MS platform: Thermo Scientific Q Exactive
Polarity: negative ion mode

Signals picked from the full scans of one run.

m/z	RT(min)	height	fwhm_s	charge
161.046	13.81	3.7e5	9	1
87.009	13.81	2.1e5	330	-
284.099	13.81	2.0e5	9	-
278.982	13.81	1.8e5	9	-
298.115	13.81	1.0e5	9	-
125.024	13.81	7.7e4	10	-
99.009	13.81	6.9e4	14	-
201.038	13.81	6.8e4	9	-
130.135	13.81	6.7e4	22	-
283.030	13.81	4.2e4	12	-
97.030	13.81	4.1e4	28	-
286.178	13.81	3.3e4	10	-
260.999	13.84	1.3e5	26	-
261.059	13.84	1.2e5	7	-
215.033	13.84	7.9e4	7	-
263.039	13.84	4.2e4	6	-
96.977	13.89	1.7e5	43	-
130.040	13.91	6.3e4	28	-
320.048	13.91	5.3e4	17	-
116.032	13.91	4.3e4	32	-
229.094	13.93	3.3e5	12	-
415.142	13.93	1.9e5	10	-
435.153	13.93	1.5e5	12	-
412.168	13.93	1.4e5	10	-
389.127	13.93	1.1e5	10	-
458.192	13.93	9.9e4	10	-
472.208	13.93	5.2e4	12	-
471.085	13.93	4.5e4	10	-
228.090	13.93	3.5e4	10	-
291.122	13.93	3.3e4	10	-
352.146	13.96	2.6e5	12	-
335.139	13.96	1.2e5	12	-
107.036	13.96	8.4e4	12	-
375.132	13.96	7.2e4	13	-
251.076	13.96	5.1e4	12	-
495.174	13.96	4.9e4	13	-
311.097	13.96	4.0e4	13	-
355.154	13.96	3.8e4	10	-
132.057	13.96	3.6e4	34	-
91.030	13.96	3.5e4	17	-
391.124	13.96	3.4e4	10	-
156.999	14.03	9.4e4	41	-
141.071	14.08	7.8e4	10	-
130.135	14.08	5.6e4	12	-
95.011	14.10	8.2e4	12	-
116.035	14.15	5.7e4	18	-
130.040	14.18	5.7e4	22	-
130.134	14.23	5.4e4	7	-
136.892	14.28	3.5e5	6	-
208.935	14.28	2.9e5	6	-
135.895	14.28	1.0e5	6	-
116.972	14.28	8.7e4	4	-
210.932	14.28	8.7e4	6	-
221.053	14.28	5.8e4	7	-
94.951	14.30	1.1e5	70	-
165.050	14.30	4.0e4	319	-
154.940	14.30	3.8e4	76	-
121.014	14.32	6.8e4	54	-
116.035	14.35	4.6e4	28	-
156.999	14.37	1.0e5	12	-
313.172	14.40	1.7e5	15	-
95.010	14.45	1.0e5	26	-
141.071	14.45	7.9e4	22	-
130.135	14.45	4.7e4	19	-
116.112	14.45	3.3e4	29	-
94.951	14.47	1.1e5	16	-
280.958	14.50	3.9e4	115	-
155.064	14.52	3.5e4	21	-
121.014	14.57	6.8e4	9	-
140.964	14.64	6.6e4	21	-
155.947	14.74	8.4e4	112	-
258.921	14.74	4.4e4	99	-
121.014	14.76	6.2e4	19	-
178.984	14.79	4.0e4	94	-
156.999	14.84	1.1e5	35	-
341.178	14.89	1.2e5	19	-
121.031	14.89	4.7e4	12	-
96.985	14.94	6.8e4	149	-
137.028	14.94	4.0e4	196	-
100.986	14.96	1.3e5	139	-
154.941	15.01	3.3e4	15	-
313.172	15.03	1.4e5	22	-
134.973	15.03	6.9e4	106	-
198.954	15.04	8.5e4	116	-
144.975	15.04	7.3e4	120	-
276.932	15.04	5.0e4	107	-
196.994	15.05	2.4e5	123	-
156.999	15.05	1.0e5	5	-
194.940	15.05	5.2e4	109	-
336.899	15.05	5.0e4	88	-
174.955	15.06	8.9e4	118	-
121.014	15.06	6.3e4	8	-
176.984	15.08	1.3e5	118	-
95.010	15.08	1.1e5	11	-
141.070	15.08	8.5e4	9	-
155.063	15.08	3.8e4	127	-
232.925	15.11	1.5e5	93	-
156.944	15.11	5.4e4	100	-
232.979	15.12	1.7e5	118	-
173.958	15.13	1.5e5	112	-
156.999	15.13	1.0e5	7	-
340.925	15.14	4.6e4	107	-
140.964	15.20	8.2e4	18	-
130.041	15.21	4.6e4	8	-
121.014	15.23	7.1e4	13	-
201.020	15.24	3.6e4	115	-
94.951	15.27	1.1e5	13	-
254.961	15.27	5.5e4	107	-
221.067	15.28	5.1e4	223	-
156.999	15.29	1.0e5	9	-
121.014	15.35	6.0e4	4	-
154.941	15.41	3.7e4	23	-
156.999	15.45	9.8e4	3	-
121.014	15.48	6.0e4	21	-
181.010	15.49	3.3e5	162	-
95.011	15.49	9.2e4	13	-
101.981	15.49	8.3e4	46	-
328.985	15.50	3.5e4	111	-
130.135	15.51	4.5e4	15	-
155.064	15.51	3.5e4	21	-
116.035	15.53	4.9e4	56	-
145.971	15.56	5.2e4	43	-
156.999	15.59	9.8e4	8	-
310.935	15.61	3.9e4	102	-
143.991	15.62	1.6e5	46	-
140.963	15.65	9.7e4	14	-
204.971	15.66	2.3e5	115	-
223.020	15.66	1.3e5	164	-
207.945	15.66	4.1e4	38	-
246.981	15.67	1.3e5	150	-
228.932	15.67	1.2e5	109	-
270.943	15.67	8.4e4	110	-
286.974	15.67	5.8e4	112	-
162.960	15.68	1.8e5	143	-
100.010	15.69	3.4e4	244	-
294.904	15.71	3.6e4	104	-
188.939	15.72	9.8e4	113	-
141.070	15.74	9.4e4	10	-
116.035	15.74	5.5e4	16	-
123.989	15.75	4.5e4	54	-
130.040	15.76	4.9e4	7	-
141.071	15.80	8.3e4	8	-
140.964	15.81	9.5e4	7	-
94.951	15.81	8.3e4	7	-
121.014	15.82	5.1e4	4	-
278.932	15.89	4.8e4	19	-
313.931	15.90	1.4e5	53	-
282.958	15.90	8.7e4	24	-
237.950	15.90	7.2e4	14	-
121.014	15.90	4.9e4	8	-
200.955	15.91	5.5e4	35	-
240.947	15.91	3.5e4	20	-
116.935	15.92	3.6e4	118	-
247.990	15.93	4.0e4	20	-
133.014	15.94	1.1e5	69	-
130.135	15.94	4.0e4	5	-
161.914	15.97	6.5e4	20	-
260.976	15.98	1.0e5	44	-
181.947	15.98	7.3e4	54	-
223.138	15.98	3.7e4	19	-
260.893	15.99	4.4e4	31	-
121.014	16.01	4.1e4	3	-
222.135	16.02	3.6e5	20	-
256.950	16.02	3.6e4	58	-
96.976	16.04	1.1e5	135	-
114.936	16.04	7.6e4	226	-
94.951	16.04	7.5e4	8	-
78.937	16.04	4.5e4	12	-
121.014	16.04	4.1e4	3	-
96.939	16.06	1.7e5	11	-
111.009	16.06	6.1e4	54	-
122.025	16.06	3.8e4	4	-
98.972	16.08	9.6e4	33	-
88.988	16.08	7.1e4	55	-
238.911	16.08	4.9e4	43	-
130.135	16.08	4.6e4	4	-
121.014	16.14	4.6e4	6	-
116.035	16.15	6.5e4	26	-
97.000	16.17	2.4e5	12	-
95.010	16.17	8.5e4	15	-
78.981	16.17	7.8e4	12	-
141.070	16.17	6.7e4	15	-
298.932	16.21	7.3e4	51	-
198.918	16.25	1.1e5	43	-
292.924	16.26	1.0e5	36	-
78.936	16.27	8.3e4	7	-
159.965	16.28	1.4e5	44	-
196.904	16.28	5.0e4	9	-
276.895	16.29	9.3e4	47	-
94.951	16.30	7.0e4	2	-
198.893	16.30	3.6e4	36	-
178.884	16.31	1.3e5	38	-
95.010	16.31	1.0e5	10	-
141.070	16.31	6.0e4	9	-
176.936	16.32	3.4e5	40	-
97.000	16.32	2.5e5	5	-
336.888	16.32	1.0e5	43	-
78.981	16.32	8.6e4	6	-
130.135	16.32	4.9e4	6	-
156.999	16.33	1.1e5	30	-
356.862	16.33	8.4e4	39	-
412.883	16.33	6.6e4	28	-
454.839	16.33	5.1e4	30	-
99.009	16.33	4.2e4	62	-
296.870	16.33	3.8e4	33	-
274.873	16.34	3.4e5	36	-
194.901	16.34	6.4e4	31	-
396.855	16.34	5.3e4	43	-
80.963	16.34	5.3e4	59	-
434.865	16.34	4.7e4	30	-
334.880	16.35	8.1e4	33	-
236.903	16.36	1.9e5	35	-
275.872	16.36	5.1e4	35	-
94.951	16.37	9.6e4	4	-
140.963	16.37	6.2e4	4	-
154.940	16.37	4.3e4	6	-
272.924	16.38	4.2e4	35	-
314.906	16.39	1.6e5	43	-
314.881	16.40	2.2e5	34	-
394.847	16.40	3.8e4	30	-
156.999	16.41	1.2e5	9	-
116.035	16.41	6.0e4	5	-
194.937	16.42	6.2e4	33	-
332.891	16.42	3.3e4	31	-
278.950	16.43	4.8e4	36	-
155.064	16.44	3.9e4	8	-
130.041	16.44	3.5e4	6	-
94.951	16.45	8.3e4	4	-
78.937	16.45	7.3e4	5	-
197.895	16.46	1.3e5	36	-
78.981	16.47	8.2e4	7	-
158.925	16.47	4.8e4	42	-
156.936	16.47	4.8e4	38	-
130.135	16.47	4.4e4	10	-
252.925	16.48	3.9e5	40	-
141.071	16.48	5.9e4	10	-
155.063	16.48	4.5e4	12	-
253.924	16.49	4.4e4	37	-
374.847	16.49	3.8e4	29	-
358.888	16.50	5.8e4	36	-
200.943	16.50	5.0e4	46	-
294.906	16.50	4.6e4	48	-
96.939	16.51	2.4e5	9	-
156.999	16.51	1.2e5	3	-
95.010	16.51	7.9e4	6	-
78.981	16.51	6.3e4	7	-
94.951	16.54	1.1e5	7	-
78.936	16.54	8.0e4	7	-
140.964	16.54	5.8e4	12	-
98.956	16.54	5.0e4	37	-
196.904	16.56	4.9e4	25	-
258.950	16.56	3.4e4	38	-
176.944	16.58	4.2e4	44	-
278.921	16.58	4.2e4	40	-
280.910	16.58	3.7e4	35	-
426.890	16.60	3.6e4	25	-
97.000	16.61	2.2e5	6	-
98.974	16.61	1.4e5	66	-
95.010	16.61	1.1e5	7	-
196.903	16.61	7.2e4	27	-
78.981	16.61	7.2e4	9	-
174.937	16.61	6.6e4	33	-
141.071	16.61	5.6e4	8	-
155.064	16.61	4.6e4	7	-
130.135	16.61	4.3e4	8	-
156.999	16.62	1.4e5	9	-
95.976	16.62	9.0e4	37	-
235.913	16.62	3.6e4	37	-
270.926	16.63	5.0e4	26	-
86.000	16.64	2.1e5	110	-
273.883	16.64	1.7e5	36	-
192.911	16.64	1.5e5	41	-
96.939	16.65	2.3e5	7	-
330.902	16.65	1.4e5	36	-
352.850	16.65	9.7e4	35	-
78.937	16.65	7.7e4	18	-
175.947	16.65	6.8e4	40	-
356.898	16.65	3.5e4	33	-
274.880	16.67	5.1e4	28	-
234.914	16.68	3.8e5	38	-
314.931	16.68	5.5e4	35	-
96.939	16.69	2.3e5	3	-
312.892	16.69	1.3e5	37	-
350.861	16.69	1.2e5	32	1
348.913	16.69	7.8e4	36	-
198.983	16.70	7.4e4	47	-
270.889	16.70	4.7e4	32	-
100.004	16.70	4.2e4	126	-
294.994	16.70	3.6e4	24	-
78.982	16.71	5.6e4	8	-
141.071	16.71	4.4e4	7	-
116.035	16.73	5.6e4	21	-
174.955	16.73	4.1e4	30	-
122.025	16.74	4.8e4	44	-
96.939	16.75	2.2e5	7	-
352.862	16.75	3.6e4	6	-
94.951	16.77	1.3e5	18	-
313.931	16.77	8.6e4	4	-
278.001	16.77	6.3e4	5	-
154.940	16.77	5.2e4	16	-
96.985	16.79	7.3e4	24	-
145.098	16.79	5.3e4	57	-
157.976	16.79	3.3e4	10	-
156.998	16.80	1.4e5	9	-
146.966	16.81	3.3e5	5	-
121.014	16.81	5.8e4	52	-
97.000	16.82	2.0e5	5	-
117.056	16.82	6.9e4	319	-
173.104	16.82	3.6e4	65	-
107.036	16.83	5.0e4	19	-
156.001	16.84	2.2e5	206	-
77.969	16.84	3.5e4	37	-
99.047	16.85	5.6e4	259	-
232.903	16.86	1.7e5	14	-
167.983	16.86	5.2e4	64	-
116.035	16.86	4.9e4	5	-
92.025	16.88	4.2e4	7	-
162.940	16.89	2.7e5	13	-
91.030	16.89	4.7e4	4	-
180.038	16.89	3.9e4	74	-
97.000	16.89	1.9e5	8	-
95.010	16.89	1.2e5	8	-
94.951	16.89	9.6e4	13	-
161.945	16.89	6.5e4	10	-
78.981	16.89	6.2e4	11	-
336.818	16.89	4.6e4	8	-
78.937	16.89	4.5e4	10	-
428.857	16.89	3.8e4	8	-
116.960	16.90	2.8e5	12	-
330.880	16.90	1.4e5	11	-
196.945	16.90	1.1e5	12	-
216.994	16.90	7.5e4	13	-
117.955	16.90	4.0e4	11	-
72.969	16.90	3.8e4	11	-
148.973	16.90	3.5e4	54	-
116.035	16.91	5.0e4	12	-
160.949	16.92	3.7e5	12	-
230.914	16.92	1.3e5	9	-
238.859	16.92	1.3e5	7	-
95.986	16.92	6.5e4	13	-
134.926	16.92	6.2e4	11	-
270.935	16.92	6.2e4	9	-
150.947	16.92	5.3e4	9	-
254.891	16.92	5.0e4	7	-
292.828	16.92	4.5e4	7	-
93.046	16.92	3.4e4	14	-
212.957	16.93	2.8e5	8	-
252.893	16.93	2.2e5	8	-
292.924	16.93	1.6e5	11	-
196.926	16.93	1.2e5	9	-
334.839	16.93	1.1e5	6	-
296.882	16.93	1.0e5	7	-
160.968	16.93	9.2e4	10	-
95.025	16.93	7.8e4	310	-
128.045	16.93	6.4e4	273	-
139.976	16.93	5.7e4	12	-
298.862	16.93	4.2e4	8	-
258.945	16.93	3.7e4	7	-
256.947	16.94	1.7e5	9	-
330.957	16.94	3.5e4	10	-
142.975	16.95	3.9e5	14	-
136.991	16.95	9.7e4	190	-
358.800	16.95	3.3e4	7	-
294.903	16.96	2.9e5	14	-
318.864	16.96	2.1e5	6	-
276.854	16.96	1.3e5	6	-
290.935	16.96	1.0e5	9	-
116.978	16.96	8.4e4	11	-
272.895	16.96	5.2e4	6	-
159.973	16.96	4.7e4	7	-
214.956	16.96	4.1e4	8	-
168.981	16.96	3.8e4	54	-
123.056	16.96	3.5e4	30	-
274.904	16.96	3.5e4	8	-
270.849	16.96	3.3e4	5	-
214.940	16.97	1.4e5	3	-
222.885	16.97	1.1e5	6	-
143.970	16.97	9.5e4	13	-
296.901	16.97	6.7e4	8	-
320.844	16.97	6.6e4	5	-
378.886	16.97	5.2e4	6	-
412.883	16.97	5.1e4	5	-
157.986	16.97	4.6e4	8	-
130.135	16.97	4.5e4	12	-
374.927	16.97	3.9e4	7	-
316.904	16.97	3.9e4	5	-
144.973	16.97	3.4e4	9	-
194.908	16.98	1.9e5	6	-
82.030	16.98	8.4e4	54	-
342.826	16.98	7.8e4	4	-
240.890	16.98	5.7e4	5	-
304.870	16.99	7.8e4	4	-
198.963	16.99	6.6e4	6	-
282.888	16.99	5.6e4	6	-
296.959	16.99	5.4e4	7	-
402.847	16.99	4.4e4	3	-
132.946	16.99	4.1e4	11	-
87.020	16.99	3.8e4	40	-
158.926	16.99	3.6e4	7	-
276.950	17.00	3.6e5	8	-
